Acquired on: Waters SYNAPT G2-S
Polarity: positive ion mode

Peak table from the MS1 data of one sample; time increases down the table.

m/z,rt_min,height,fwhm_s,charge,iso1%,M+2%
782.139,0.16,5.6e2,5,-,-,-
341.018,0.21,5.1e2,12,-,-,-
614.176,0.21,3.7e2,16,-,-,-
360.958,0.26,4.1e2,28,-,-,-
801.248,0.34,9.8e2,7,-,-,-
111.091,0.34,3.8e2,17,-,-,-
800.259,0.43,4.5e2,11,-,-,-
708.122,0.44,4.1e2,10,-,-,-
779.147,0.48,1.7e3,17,-,-,-
836.238,0.48,6.7e2,8,-,-,-
439.171,0.55,8.2e2,5,-,-,-
516.537,0.55,5.8e2,11,-,-,-
614.179,0.57,4.0e2,10,-,-,-
836.232,0.59,1.1e3,12,1,36,-
224.164,0.59,6.7e2,6,-,-,-
197.059,0.63,1.5e3,6,-,-,-
207.137,0.63,1.5e3,5,-,-,-
179.142,0.63,1.3e3,5,-,-,-
137.023,0.63,1.3e3,4,-,-,-
223.094,0.63,1.2e3,5,-,-,-
128.062,0.63,1.2e3,5,-,-,-
242.055,0.63,8.9e2,7,-,-,-
198.065,0.63,7.3e2,7,-,-,-
146.096,0.63,6.3e2,6,-,-,-
263.236,0.63,4.7e2,4,-,-,-
230.118,0.64,1.8e3,10,-,-,-
107.085,0.64,1.7e3,5,-,-,-
123.116,0.64,1.6e3,5,-,-,-
271.082,0.64,1.6e3,5,-,-,-
125.096,0.64,1.4e3,12,-,-,-
204.101,0.64,1.3e3,4,-,-,-
109.101,0.64,1.2e3,5,-,-,-
277.215,0.64,1.1e3,5,-,-,-
137.132,0.64,9.9e2,7,-,-,-
233.111,0.64,6.4e2,4,-,-,-
165.127,0.64,5.7e2,5,-,-,-
293.209,0.64,4.1e2,6,-,-,-
195.137,0.64,3.8e2,6,-,-,-
265.141,0.66,1.4e3,3,-,-,-
165.054,0.66,1.3e3,5,-,-,-
193.049,0.66,1.2e3,8,-,-,-
133.064,0.66,9.9e2,13,-,-,-
179.117,0.66,9.6e2,7,-,-,-
181.169,0.66,9.2e2,7,-,-,-
194.154,0.66,7.3e2,10,-,-,-
292.226,0.66,7.3e2,7,-,-,-
158.059,0.66,6.4e2,5,-,-,-
275.200,0.66,5.4e2,5,-,-,-
361.198,0.66,5.0e2,8,-,-,-
131.049,0.66,4.9e2,18,-,-,-
209.116,0.66,4.7e2,7,-,-,-
155.071,0.66,4.2e2,6,-,-,-
119.049,0.66,3.7e2,7,-,-,-
215.070,0.68,1.7e3,7,-,-,-
277.104,0.68,1.6e3,11,-,-,-
194.117,0.68,1.3e3,4,-,-,-
243.063,0.68,1.2e3,7,-,-,-
294.242,0.68,9.0e2,6,-,-,-
341.016,0.68,7.4e2,5,-,-,-
169.064,0.68,6.2e2,5,-,-,-
333.204,0.68,6.2e2,9,-,-,-
139.054,0.68,4.8e2,5,-,-,-
196.132,0.69,1.6e3,3,-,-,-
192.102,0.69,1.4e3,13,-,-,-
107.049,0.69,1.1e3,14,-,-,-
356.069,0.69,4.2e2,9,-,-,-
196.096,0.73,1.5e3,7,-,-,-
179.153,0.73,1.3e3,3,-,-,-
613.180,0.73,1.2e3,13,-,-,-
325.199,0.73,6.4e2,8,-,-,-
180.101,0.75,1.8e3,5,-,-,-
195.113,0.75,1.8e3,5,-,-,-
127.086,0.75,1.3e3,5,-,-,-
423.196,0.75,1.3e3,12,-,-,-
211.143,0.75,1.2e3,9,-,-,-
251.149,0.75,1.2e3,11,-,-,-
311.181,0.75,1.1e3,8,-,-,-
163.086,0.75,1.1e3,4,-,-,-
225.123,0.76,1.9e3,4,-,-,-
149.070,0.76,1.9e3,4,-,-,-
137.107,0.76,1.8e3,4,-,-,-
114.066,0.76,1.8e3,4,-,-,-
150.091,0.76,1.7e3,5,-,-,-
187.147,0.76,1.7e3,5,-,-,-
120.080,0.76,1.7e3,9,-,-,-
149.059,0.76,1.7e3,6,-,-,-
141.070,0.76,1.6e3,4,-,-,-
181.086,0.76,1.6e3,10,-,-,-
126.091,0.76,1.6e3,5,-,-,-
276.122,0.76,1.6e3,6,-,-,-
217.157,0.76,1.4e3,5,-,-,-
185.131,0.76,1.4e3,5,-,-,-
100.075,0.76,1.3e3,7,-,-,-
191.081,0.76,1.3e3,9,-,-,-
115.054,0.76,1.3e3,8,-,-,-
279.231,0.76,1.3e3,5,-,-,-
259.108,0.76,1.2e3,8,-,-,-
190.123,0.76,1.2e3,7,-,-,-
236.126,0.76,1.2e3,9,-,-,-
138.091,0.76,1.1e3,12,-,-,-
